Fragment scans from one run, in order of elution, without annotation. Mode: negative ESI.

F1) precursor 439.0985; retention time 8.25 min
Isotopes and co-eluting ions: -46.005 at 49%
[78.960, 100]
[96.968, 67]
[96.975, 33]
[105.995, 33]
[126.055, 33]
[128.036, 67]
[143.041, 33]
[158.929, 100]
[175.020, 33]
[179.043, 33]
[180.987, 33]
[254.080, 100]
[272.087, 33]
[282.038, 100]
[306.066, 33]
[318.069, 33]

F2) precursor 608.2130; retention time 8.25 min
[59.014, 15]
[78.962, 7]
[96.970, 7]
[122.985, 7]
[168.042, 100]
[169.042, 4]
[176.927, 4]
[176.938, 7]
[194.938, 4]
[194.950, 7]
[202.952, 11]
[242.077, 83]
[243.079, 4]
[245.061, 4]
[254.075, 4]
[260.953, 4]
[262.027, 4]
[272.964, 7]
[280.038, 11]
[282.038, 7]
[284.043, 7]
[306.049, 7]
[323.030, 7]
[384.975, 7]
[386.996, 30]
[404.996, 7]
[424.975, 7]
[425.076, 11]

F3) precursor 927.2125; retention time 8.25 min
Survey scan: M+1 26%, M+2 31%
[78.955, 6]
[96.977, 11]
[168.046, 11]
[176.940, 33]
[194.946, 67]
[242.070, 6]
[242.085, 28]
[280.036, 44]
[306.034, 6]
[351.113, 6]
[359.983, 6]
[360.010, 17]
[378.004, 28]
[386.015, 6]
[543.083, 11]
[561.075, 23]
[608.089, 11]
[628.140, 23]
[628.179, 17]
[646.161, 85]
[646.201, 17]
[647.165, 11]
[726.115, 17]
[726.176, 11]
[744.143, 98]
[829.228, 100]
[830.240, 11]
[927.208, 40]

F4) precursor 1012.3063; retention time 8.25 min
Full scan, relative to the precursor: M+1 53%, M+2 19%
[96.966, 4]
[176.933, 8]
[194.938, 11]
[280.034, 38]
[377.999, 4]
[445.075, 4]
[543.076, 4]
[561.072, 8]
[628.154, 26]
[628.186, 8]
[629.137, 8]
[646.168, 39]
[647.165, 8]
[744.124, 4]
[744.158, 4]
[767.233, 4]
[811.224, 23]
[812.204, 4]
[812.236, 4]
[829.232, 100]
[830.227, 8]
[830.240, 4]
[994.261, 8]
[994.310, 8]
[1012.295, 81]

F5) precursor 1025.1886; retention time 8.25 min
[96.970, 6]
[194.950, 29]
[280.027, 23]
[280.041, 35]
[378.001, 6]
[463.091, 6]
[543.076, 6]
[561.075, 12]
[628.137, 12]
[646.147, 12]
[646.161, 12]
[659.055, 6]
[726.130, 12]
[726.157, 6]
[744.074, 6]
[744.135, 96]
[744.158, 35]
[745.132, 6]
[811.219, 12]
[824.089, 6]
[829.207, 23]
[830.223, 6]
[842.096, 23]
[842.128, 23]
[843.128, 6]
[927.131, 6]
[927.199, 100]
[928.192, 6]

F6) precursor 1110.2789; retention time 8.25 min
[78.958, 6]
[176.938, 12]
[194.944, 18]
[194.961, 12]
[377.996, 6]
[543.069, 6]
[561.079, 18]
[611.138, 6]
[646.179, 6]
[647.155, 6]
[726.138, 12]
[744.135, 24]
[744.185, 6]
[811.208, 6]
[811.252, 6]
[829.236, 70]
[830.187, 6]
[909.147, 6]
[909.214, 46]
[910.210, 6]
[927.199, 64]
[927.293, 12]
[928.205, 12]
[994.261, 6]
[1012.214, 6]
[1012.304, 74]
[1013.306, 12]
[1110.270, 100]

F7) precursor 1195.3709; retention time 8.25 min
[194.944, 6]
[628.169, 3]
[646.158, 6]
[646.183, 6]
[744.131, 3]
[811.183, 3]
[811.232, 10]
[829.199, 10]
[829.228, 10]
[829.244, 3]
[829.284, 3]
[927.208, 3]
[994.239, 10]
[994.279, 10]
[995.249, 3]
[1012.313, 43]
[1097.213, 3]
[1110.270, 6]
[1177.185, 3]
[1177.316, 3]
[1177.374, 6]
[1195.363, 100]

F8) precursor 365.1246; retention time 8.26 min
[78.959, 100]
[96.973, 20]
[122.963, 20]
[168.042, 40]
[182.032, 20]
[319.037, 20]

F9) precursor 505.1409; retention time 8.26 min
[78.958, 100]
[128.036, 33]
[158.930, 100]
[243.057, 33]
[272.950, 33]
[294.937, 33]
[403.002, 33]
[407.094, 33]
[407.993, 33]
[408.013, 67]
[408.030, 67]
[469.106, 33]

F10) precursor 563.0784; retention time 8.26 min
[78.955, 6]
[96.966, 13]
[96.972, 13]
[158.925, 6]
[194.940, 6]
[241.007, 6]
[254.069, 6]
[282.043, 32]
[300.051, 6]
[323.025, 6]
[380.009, 100]
[381.018, 6]
[563.077, 13]

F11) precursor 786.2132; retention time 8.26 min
[380.004, 100]
[768.191, 50]

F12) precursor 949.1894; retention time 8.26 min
[216.919, 20]
[381.973, 20]
[399.973, 20]
[565.050, 80]
[583.016, 20]
[583.061, 60]
[748.100, 60]
[748.142, 20]
[766.073, 20]
[766.128, 100]
[766.143, 100]
[786.222, 40]
[949.187, 80]

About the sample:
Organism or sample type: Homo sapiens
Mass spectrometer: ABI Sciex 6600 TripleTOF
Material: Cultured cells
Strain: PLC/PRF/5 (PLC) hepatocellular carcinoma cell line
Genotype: wild type
This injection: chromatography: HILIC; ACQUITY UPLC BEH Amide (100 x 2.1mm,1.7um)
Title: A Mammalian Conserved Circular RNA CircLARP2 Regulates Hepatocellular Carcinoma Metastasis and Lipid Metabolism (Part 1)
